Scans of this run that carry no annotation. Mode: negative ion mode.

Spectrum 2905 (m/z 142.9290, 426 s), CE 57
92.9437 : 11
97.9316 : 18
99.9260 : 19
113.9262 : 100

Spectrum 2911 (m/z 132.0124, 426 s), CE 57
55.9092 : 20
62.9012 : 20
83.0578 : 20
97.9312 : 35
99.9260 : 22
115.9208 : 100
117.8692 : 22

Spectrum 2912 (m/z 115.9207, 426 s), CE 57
62.0530 : 6
98.0248 : 8
99.9258 : 100
115.9204 : 31

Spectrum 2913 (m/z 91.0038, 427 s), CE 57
51.9928 : 100
65.3584 : 98

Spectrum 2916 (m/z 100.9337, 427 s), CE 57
99.9038 : 1
99.9259 : 100
100.9259 : 4
100.9336 : 3

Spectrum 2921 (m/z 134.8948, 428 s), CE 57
99.9258 : 22
100.9256 : 1
134.8947 : 100

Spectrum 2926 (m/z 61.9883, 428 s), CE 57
61.9883 : 100

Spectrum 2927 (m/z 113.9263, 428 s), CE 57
54.4403 : 7
60.5312 : 8
60.5819 : 7
70.4620 : 8
97.9314 : 100
113.9264 : 43

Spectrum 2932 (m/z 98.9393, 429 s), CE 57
51.9249 : 56
98.9391 : 100

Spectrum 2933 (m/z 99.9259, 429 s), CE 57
99.9057 : 2
99.9258 : 100

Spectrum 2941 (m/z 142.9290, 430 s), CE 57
88.0497 : 10
97.9312 : 24
99.9258 : 26
113.9264 : 100

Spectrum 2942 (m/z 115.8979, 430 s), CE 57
73.0295 : 6
98.0247 : 9
99.9259 : 100

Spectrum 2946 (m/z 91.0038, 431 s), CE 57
63.0718 : 87
67.4479 : 94
75.7961 : 100
77.0430 : 90

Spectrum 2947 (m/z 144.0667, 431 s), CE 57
99.9259 : 17
115.9208 : 100
116.9286 : 5

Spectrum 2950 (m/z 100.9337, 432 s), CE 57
99.9057 : 1
99.9258 : 100
100.9259 : 4
100.9337 : 5

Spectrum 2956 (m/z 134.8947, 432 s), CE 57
99.9259 : 19
100.9261 : 1
134.8948 : 100

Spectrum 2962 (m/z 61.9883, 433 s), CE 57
61.9883 : 100

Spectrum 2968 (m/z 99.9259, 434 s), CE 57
99.9258 : 100
99.9497 : 1

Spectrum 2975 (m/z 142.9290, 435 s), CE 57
97.9313 : 17
99.9259 : 22
113.9262 : 100
121.1645 : 7

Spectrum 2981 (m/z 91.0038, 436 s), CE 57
50.7985 : 95
54.0060 : 100

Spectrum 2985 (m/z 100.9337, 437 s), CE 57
99.9048 : 1
99.9258 : 100
100.9259 : 4
100.9336 : 5

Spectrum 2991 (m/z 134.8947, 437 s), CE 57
99.9258 : 21
100.9259 : 1
134.8947 : 100

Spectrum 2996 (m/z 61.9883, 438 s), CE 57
61.9883 : 100

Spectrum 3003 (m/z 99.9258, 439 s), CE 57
99.9028 : 1
99.9259 : 100

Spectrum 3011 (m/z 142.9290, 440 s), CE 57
57.3143 : 7
93.2426 : 6
97.8377 : 6
99.9255 : 32
100.8458 : 7
113.9263 : 100
114.9343 : 8

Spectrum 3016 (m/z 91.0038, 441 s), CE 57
56.0867 : 100
59.0140 : 88
64.3101 : 96
71.2079 : 84

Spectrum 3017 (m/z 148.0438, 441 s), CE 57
52.1526 : 60
60.3204 : 71
61.4262 : 62
66.6870 : 70
66.9965 : 68
93.5691 : 72
99.9263 : 100
146.4999 : 72

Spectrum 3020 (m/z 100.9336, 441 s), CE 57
99.9019 : 1
99.9258 : 100
99.9463 : 1
100.9258 : 4
100.9336 : 4

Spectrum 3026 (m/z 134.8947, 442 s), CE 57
99.9259 : 22
100.9259 : 1
134.8947 : 100

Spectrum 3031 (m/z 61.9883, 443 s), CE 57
61.9883 : 100

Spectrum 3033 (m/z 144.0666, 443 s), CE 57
99.9258 : 22
115.9207 : 100
116.9287 : 6

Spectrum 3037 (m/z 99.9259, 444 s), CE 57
99.9259 : 100

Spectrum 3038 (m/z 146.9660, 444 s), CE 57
61.9883 : 100
87.9255 : 10
90.9333 : 9
102.9487 : 24
117.9185 : 52
123.9459 : 29

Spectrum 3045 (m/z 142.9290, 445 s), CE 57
52.9681 : 7
97.9310 : 12
99.9257 : 38
113.9263 : 100
117.8779 : 7

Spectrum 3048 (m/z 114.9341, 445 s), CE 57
64.0035 : 3
97.9314 : 70
98.0249 : 10
99.9259 : 46
114.9341 : 100

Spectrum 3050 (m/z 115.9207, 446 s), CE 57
60.0455 : 3
73.0294 : 6
98.0245 : 5
99.9259 : 100
115.9208 : 25

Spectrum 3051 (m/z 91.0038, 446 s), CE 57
57.5882 : 94
58.3009 : 87
80.5458 : 100

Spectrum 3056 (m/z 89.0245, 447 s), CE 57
89.0247 : 100

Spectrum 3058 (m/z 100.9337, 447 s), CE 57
99.9056 : 2
99.9259 : 100
100.9258 : 5
100.9336 : 3

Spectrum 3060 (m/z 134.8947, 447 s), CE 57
99.9259 : 24
100.9262 : 1
134.8947 : 100

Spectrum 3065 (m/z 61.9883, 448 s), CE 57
61.9883 : 100

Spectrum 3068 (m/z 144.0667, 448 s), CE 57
99.9259 : 22
115.9208 : 100
116.9289 : 5

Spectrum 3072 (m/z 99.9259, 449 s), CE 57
99.9044 : 1
99.9259 : 100

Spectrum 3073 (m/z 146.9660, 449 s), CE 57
61.9883 : 100
87.9254 : 6
89.9260 : 4
90.9332 : 7
101.9242 : 6
102.9486 : 16
115.9203 : 6
117.9185 : 30
123.9462 : 17

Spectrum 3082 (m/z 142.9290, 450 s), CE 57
97.9312 : 14
99.9260 : 36
113.9261 : 100
114.9349 : 12

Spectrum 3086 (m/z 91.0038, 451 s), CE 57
50.9237 : 100
52.9481 : 83
56.0283 : 74
63.0783 : 90
65.0519 : 78
75.0853 : 81
77.0410 : 72
82.0391 : 81
83.9850 : 92
86.8948 : 76
86.9012 : 71
88.9167 : 81

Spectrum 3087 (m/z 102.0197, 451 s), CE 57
99.9258 : 100
102.0198 : 49

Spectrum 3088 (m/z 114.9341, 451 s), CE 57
84.1001 : 3
90.9724 : 3
97.9314 : 77
98.0252 : 7
99.9258 : 54
114.9342 : 100

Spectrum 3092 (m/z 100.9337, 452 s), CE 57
99.9043 : 1
99.9259 : 100
100.9259 : 5
100.9336 : 3

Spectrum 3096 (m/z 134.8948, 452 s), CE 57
99.9258 : 28
100.9261 : 1
134.8947 : 100

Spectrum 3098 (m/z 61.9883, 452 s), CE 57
61.9883 : 100

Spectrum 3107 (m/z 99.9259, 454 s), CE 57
99.9047 : 1
99.9259 : 100

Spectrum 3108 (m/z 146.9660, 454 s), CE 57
61.9883 : 100
87.9252 : 11
90.9337 : 7
102.9490 : 13
115.9204 : 7
117.9187 : 31
123.9463 : 14

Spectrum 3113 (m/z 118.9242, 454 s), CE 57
99.9260 : 17
101.9240 : 26
101.9303 : 4
118.9245 : 100

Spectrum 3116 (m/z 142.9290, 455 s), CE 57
94.0603 : 15
97.9310 : 25
99.9257 : 25
112.0098 : 18
113.9265 : 100

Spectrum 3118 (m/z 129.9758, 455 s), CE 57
61.9883 : 100
86.0611 : 24
88.0400 : 9
99.9258 : 95
115.9203 : 36
116.9283 : 19

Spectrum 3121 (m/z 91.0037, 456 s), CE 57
61.7656 : 100
88.2838 : 95

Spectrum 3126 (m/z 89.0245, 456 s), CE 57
51.8462 : 16
89.0241 : 100

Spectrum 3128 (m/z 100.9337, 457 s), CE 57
99.9052 : 2
99.9259 : 100
100.9259 : 4
100.9336 : 2

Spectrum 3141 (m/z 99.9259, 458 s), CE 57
99.9031 : 1
99.9258 : 100
99.9461 : 2

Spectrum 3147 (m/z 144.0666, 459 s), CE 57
99.9259 : 19
115.9207 : 100
116.9285 : 5

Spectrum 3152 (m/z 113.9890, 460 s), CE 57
53.9668 : 33
62.8937 : 36
97.9311 : 100

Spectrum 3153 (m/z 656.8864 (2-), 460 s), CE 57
112.9856 : 100
180.9723 : 11
248.9606 : 60
316.9479 : 50
384.9352 : 17
452.9185 : 6

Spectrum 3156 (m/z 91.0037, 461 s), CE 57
55.4478 : 85
55.6353 : 100
87.8444 : 82

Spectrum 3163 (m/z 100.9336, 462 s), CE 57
76.0034 : 19
100.9337 : 100

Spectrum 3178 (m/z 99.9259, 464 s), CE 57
54.9471 : 1
99.9258 : 100

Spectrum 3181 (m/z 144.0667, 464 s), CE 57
99.9258 : 16
115.9207 : 100
144.0659 : 4

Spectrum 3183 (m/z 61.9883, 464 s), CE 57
61.9883 : 100

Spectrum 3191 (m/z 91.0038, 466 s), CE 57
68.8185 : 100

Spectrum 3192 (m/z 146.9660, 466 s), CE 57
61.9883 : 100
87.9257 : 4
102.9490 : 8
117.9187 : 4
123.9465 : 6

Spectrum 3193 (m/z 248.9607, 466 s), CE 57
51.0541 : 3
112.9857 : 100
236.5387 : 3

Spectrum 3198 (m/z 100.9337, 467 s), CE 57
99.9259 : 100
99.9475 : 1
100.9260 : 5
100.9337 : 1

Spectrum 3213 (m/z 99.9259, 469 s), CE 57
99.9259 : 100
99.9467 : 1

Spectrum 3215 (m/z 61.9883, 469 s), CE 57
61.9883 : 100

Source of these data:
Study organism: Eggerthella lenta
MS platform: Thermo Q Exactive HF hybrid Orbitrap
Sample: chromatography: HILIC; ACQUITY UPLC BEH Amide (150 x 2.1mm,1.7um); strain: 2243; time point: TP4; material: Bacterial culture supernatant; arg group: R
Project: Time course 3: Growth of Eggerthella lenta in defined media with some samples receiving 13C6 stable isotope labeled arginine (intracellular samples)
